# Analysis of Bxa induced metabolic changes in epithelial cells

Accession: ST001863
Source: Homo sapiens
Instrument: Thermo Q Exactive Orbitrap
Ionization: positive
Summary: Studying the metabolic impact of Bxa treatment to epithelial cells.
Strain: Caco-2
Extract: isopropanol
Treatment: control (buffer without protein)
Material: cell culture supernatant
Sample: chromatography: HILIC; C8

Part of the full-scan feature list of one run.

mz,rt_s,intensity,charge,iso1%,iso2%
203.081,10,2.3e5,-,-,-
203.081,11,2.4e5,-,-,-
203.081,16,2.3e5,-,-,-
203.081,19,2.3e5,-,-,-
203.081,23,2.2e5,-,-,-
198.185,39,4.2e5,-,-,-
198.185,43,4.1e5,-,-,-
262.180,49,2.8e5,-,-,-
198.185,49,4.1e5,-,-,-
198.185,52,4.2e5,-,-,-
296.046,55,5.3e5,1,4,-
486.346,56,2.9e5,1,24,3
250.988,57,1.8e6,1,2,-
272.970,58,3.9e5,-,-,-
198.185,62,4.0e5,-,-,-
355.064,62,2.4e6,1,20,4
269.035,69,3.2e5,-,-,-
265.003,69,1.2e7,1,3,-
241.003,69,3.1e6,1,1,-
310.062,69,2.6e5,1,5,-
198.185,73,4.2e5,-,-,-
250.988,73,3.0e5,-,-,-
198.185,78,4.2e5,-,-,-
196.170,80,3.0e5,-,-,-
369.352,87,7.0e5,1,28,-
690.619,87,2.1e5,-,-,-
684.203,88,2.7e5,1,64,41
610.185,88,5.9e5,1,52,34
663.454,88,2.6e6,1,48,11
680.481,88,2.5e6,1,48,11
708.512,88,3.6e5,1,49,12
536.166,89,5.7e5,1,42,26
654.332,91,8.8e6,1,37,8
637.306,91,1.8e6,1,37,8
72.704,91,2.3e5,-,-,-
682.364,92,3.7e5,1,36,-
391.285,92,2.6e5,1,23,3
72.703,92,2.1e5,-,-,-
556.276,95,2.7e5,1,28,6
484.255,95,2.6e6,1,27,4
506.239,95,5.8e5,1,30,5
279.159,95,2.6e5,1,16,-
163.075,96,2.2e5,1,10,-
149.023,96,2.4e5,1,7,-
269.100,97,2.5e5,1,19,5
578.260,97,2.2e5,1,34,7
446.239,97,5.0e5,1,22,4
407.280,97,4.9e5,1,25,3
442.171,97,2.7e5,1,20,-
490.265,98,4.5e5,1,25,5
614.245,98,2.3e5,1,28,7
413.217,98,5.4e5,1,24,3
502.244,98,4.0e5,1,28,4
430.244,98,3.1e5,1,24,3
284.222,98,2.4e5,1,17,-
534.292,99,2.6e5,1,27,5
522.239,100,6.0e5,1,24,9
449.149,100,4.3e5,1,21,3
277.128,100,3.8e5,1,14,-
388.161,101,2.2e5,1,16,-
267.172,102,5.4e5,1,12,4
286.238,102,2.1e5,1,14,-
774.384,103,2.3e5,2,69,-
399.251,104,2.0e6,1,19,2
406.208,105,4.0e5,1,18,-
415.212,105,2.4e5,1,24,-
666.334,106,5.8e6,1,34,8
338.342,106,2.8e6,1,24,3
671.289,106,7.2e5,1,33,8
284.295,106,4.0e5,1,19,-
244.191,106,6.0e5,1,15,-
198.185,106,3.6e5,-,-,-
209.154,106,2.7e5,1,11,-
208.170,106,2.2e5,1,14,-
226.180,106,1.3e6,1,14,-
228.196,106,9.7e5,1,14,-
450.234,107,3.6e7,1,23,4
455.189,107,8.1e6,1,22,4
478.265,107,1.3e6,1,25,4
433.207,107,1.1e6,1,22,2
387.194,107,5.6e5,1,23,-
265.003,110,5.9e7,1,3,-
279.019,110,2.0e6,1,3,-
501.990,110,1.2e6,1,4,-
310.062,110,1.1e6,1,5,-
237.993,110,6.4e5,1,3,-
223.977,110,4.7e5,-,-,-
282.030,110,4.3e5,1,4,-
241.004,110,2.5e5,-,-,-
367.133,110,3.3e6,1,18,4
266.001,110,2.2e5,-,-,-
514.240,111,8.6e5,1,23,4
355.064,112,1.3e7,1,22,4
424.218,112,3.5e5,1,17,-
684.344,113,4.0e5,1,28,6
468.245,114,6.2e5,1,20,4
314.306,114,3.7e5,1,18,-
228.196,114,2.0e6,1,14,-
226.180,114,1.6e6,1,13,-
244.191,114,1.4e6,1,13,-
